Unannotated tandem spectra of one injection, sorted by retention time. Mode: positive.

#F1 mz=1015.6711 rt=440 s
353.302: 28.3,
490.326: 11.5,
491.318: 8.8,
504.303: 9.8,
508.340: 100.0,
509.347: 15.3,
530.325: 16.2,
531.323: 11.8,
536.369: 69.9,
537.372: 24.2

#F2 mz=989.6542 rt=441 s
353.303: 15.7,
354.308: 14.3,
482.324: 17.1,
494.310: 13.1,
504.303: 30.5,
505.305: 19.1,
508.339: 100.0,
509.341: 32.3,
531.331: 14.3,
558.342: 17.2

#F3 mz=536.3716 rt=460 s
124.092: 20.0,
124.117: 18.8,
124.997: 18.2,
171.063: 18.2,
184.075: 100.0,
185.079: 19.4,
199.024: 61.2,
321.128: 40.3,
443.236: 38.5,
491.257: 18.5

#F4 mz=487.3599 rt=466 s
107.085: 11.6,
209.191: 14.9,
213.148: 10.7,
283.259: 22.9,
297.234: 11.2,
340.320: 11.4,
357.179: 12.6,
432.213: 13.0,
440.200: 12.6,
487.359: 100.0

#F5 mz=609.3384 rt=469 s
87.040: 5.3,
150.130: 4.9,
184.068: 7.9,
229.147: 5.9,
314.675: 5.3,
319.208: 5.8,
467.375: 7.2,
537.027: 5.4,
590.454: 5.5,
609.340: 100.0

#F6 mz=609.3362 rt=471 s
109.102: 11.9,
123.122: 11.7,
125.135: 10.9,
235.135: 12.0,
249.124: 12.9,
311.278: 14.4,
590.393: 12.2,
605.542: 10.9,
606.562: 11.5,
609.338: 100.0

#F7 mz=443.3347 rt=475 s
99.079: 8.9,
123.119: 15.5,
176.038: 9.3,
181.024: 8.5,
283.266: 10.6,
284.270: 19.4,
339.301: 8.3,
340.324: 16.2,
440.403: 19.7,
443.336: 100.0

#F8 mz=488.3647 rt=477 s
144.055: 22.4,
184.080: 23.8,
245.086: 28.3,
245.155: 29.2,
286.182: 19.2,
288.879: 20.6,
320.805: 32.4,
333.254: 23.3,
460.132: 28.8,
488.368: 100.0

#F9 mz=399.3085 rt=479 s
109.101: 9.1,
119.084: 11.1,
130.057: 10.8,
184.074: 11.6,
196.144: 9.8,
200.075: 9.1,
225.166: 11.1,
253.191: 9.0,
363.330: 11.5,
399.307: 100.0

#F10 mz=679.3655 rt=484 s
107.083: 12.9,
168.140: 11.3,
184.071: 36.5,
186.111: 13.1,
311.257: 15.0,
313.280: 11.9,
384.164: 12.9,
495.256: 15.4,
616.509: 14.4,
679.362: 100.0

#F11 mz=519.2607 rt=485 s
132.073: 7.6,
133.087: 7.3,
249.158: 6.6,
256.828: 6.9,
307.106: 12.2,
363.172: 18.5,
364.173: 11.7,
419.236: 7.1,
517.242: 6.6,
519.258: 100.0

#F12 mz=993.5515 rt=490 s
256.122: 3.7,
396.832: 3.3,
449.209: 3.1,
479.237: 3.7,
509.541: 3.2,
519.261: 100.0,
519.332: 4.1,
520.267: 28.9,
521.270: 10.6,
733.426: 3.7

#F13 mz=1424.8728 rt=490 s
216.929: 11.9,
364.167: 11.9,
419.233: 16.0,
468.790: 14.1,
475.293: 100.0,
476.305: 52.7,
519.265: 18.1,
949.585: 70.8,
950.588: 38.2,
951.586: 38.2

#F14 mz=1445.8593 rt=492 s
476.170: 8.1,
497.278: 100.0,
498.280: 19.0,
499.282: 11.3,
499.345: 7.8,
512.190: 20.5,
971.565: 52.7,
971.777: 10.2,
972.567: 31.6,
973.566: 15.9

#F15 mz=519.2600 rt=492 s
124.148: 2.8,
175.016: 2.7,
251.047: 13.3,
251.098: 2.9,
255.019: 2.8,
307.107: 12.3,
308.117: 7.8,
363.172: 21.8,
364.171: 13.0,
519.261: 100.0

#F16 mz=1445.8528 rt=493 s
260.136: 8.8,
490.381: 7.2,
492.333: 7.8,
497.278: 100.0,
498.276: 15.5,
726.567: 7.9,
951.562: 8.8,
971.563: 44.8,
972.573: 25.8,
973.567: 20.2

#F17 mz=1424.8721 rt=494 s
184.069: 13.2,
419.234: 19.1,
475.296: 100.0,
476.304: 27.8,
807.525: 10.2,
949.585: 32.7,
950.588: 38.4,
951.603: 10.6,
951.617: 16.6,
971.590: 12.5

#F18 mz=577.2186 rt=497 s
179.111: 22.1,
187.064: 16.0,
219.095: 20.3,
233.133: 19.2,
251.139: 16.0,
434.128: 18.3,
443.309: 18.9,
519.144: 19.2,
519.262: 100.0,
520.262: 22.9

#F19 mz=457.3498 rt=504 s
107.051: 16.8,
137.112: 14.0,
156.079: 21.9,
168.084: 13.5,
264.331: 16.2,
287.148: 18.2,
382.343: 14.0,
393.334: 14.0,
439.346: 13.3,
457.349: 100.0

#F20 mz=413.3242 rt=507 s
57.952: 15.0,
81.071: 13.3,
112.111: 13.3,
113.062: 12.3,
125.003: 18.2,
172.024: 14.0,
297.233: 15.5,
339.257: 12.5,
410.354: 16.1,
413.322: 100.0

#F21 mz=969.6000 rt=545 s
184.075: 8.3,
374.162: 6.9,
418.242: 7.1,
421.661: 7.1,
474.330: 6.5,
496.295: 100.0,
497.295: 24.0,
498.305: 7.7,
514.300: 10.9,
967.602: 9.2

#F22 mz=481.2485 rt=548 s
125.097: 10.1,
137.061: 12.0,
139.074: 11.9,
159.114: 10.9,
168.984: 8.9,
173.966: 9.4,
214.113: 8.9,
260.172: 11.1,
425.181: 13.8,
481.247: 100.0

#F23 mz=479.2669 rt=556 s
121.101: 8.0,
137.140: 7.2,
142.936: 7.6,
149.050: 8.2,
169.123: 8.5,
218.195: 7.2,
251.050: 7.2,
282.271: 7.6,
291.123: 9.7,
479.267: 100.0

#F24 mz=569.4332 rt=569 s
157.101: 39.9,
219.174: 35.7,
251.143: 27.6,
307.204: 42.7,
363.267: 100.0,
364.271: 42.7,
511.272: 12.3,
513.374: 13.6,
567.332: 10.7,
569.435: 80.9

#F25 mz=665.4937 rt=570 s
144.074: 15.9,
264.268: 40.9,
265.269: 20.8,
353.225: 17.2,
409.249: 17.2,
496.275: 17.7,
630.612: 16.3,
663.357: 15.8,
663.464: 17.9,
665.497: 100.0

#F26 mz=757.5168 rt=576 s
69.987: 2.9,
86.097: 5.0,
117.091: 6.1,
164.057: 3.6,
175.132: 7.1,
184.074: 100.0,
185.075: 4.6,
215.148: 8.6,
697.495: 4.6,
755.666: 4.8

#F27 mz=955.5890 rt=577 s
87.050: 6.4,
259.170: 11.6,
260.172: 25.5,
305.988: 9.4,
537.419: 5.8,
679.906: 5.6,
858.466: 5.5,
937.250: 6.9,
953.571: 27.2,
955.591: 100.0

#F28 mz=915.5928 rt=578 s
147.115: 7.2,
184.067: 7.9,
208.134: 7.5,
257.153: 15.5,
259.169: 100.0,
259.240: 7.5,
260.175: 41.3,
260.214: 7.1,
273.208: 7.6,
739.582: 8.1

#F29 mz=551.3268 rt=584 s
89.059: 4.9,
132.821: 4.6,
133.089: 5.2,
264.269: 30.2,
265.270: 8.1,
278.285: 7.3,
282.278: 6.3,
337.199: 5.0,
549.405: 5.7,
551.325: 100.0

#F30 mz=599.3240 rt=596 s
175.061: 6.4,
261.166: 5.7,
280.151: 5.4,
284.815: 6.2,
316.239: 5.4,
323.199: 5.6,
399.239: 5.6,
523.301: 8.5,
563.742: 5.6,
599.325: 100.0

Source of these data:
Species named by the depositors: Homo sapiens
Instrument: maXis
Preparation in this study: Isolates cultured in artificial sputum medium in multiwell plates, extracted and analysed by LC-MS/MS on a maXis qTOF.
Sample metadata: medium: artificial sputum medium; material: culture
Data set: CF Strains ASM Media
Tags: Cystic Fibrosis, isolates, pathogen
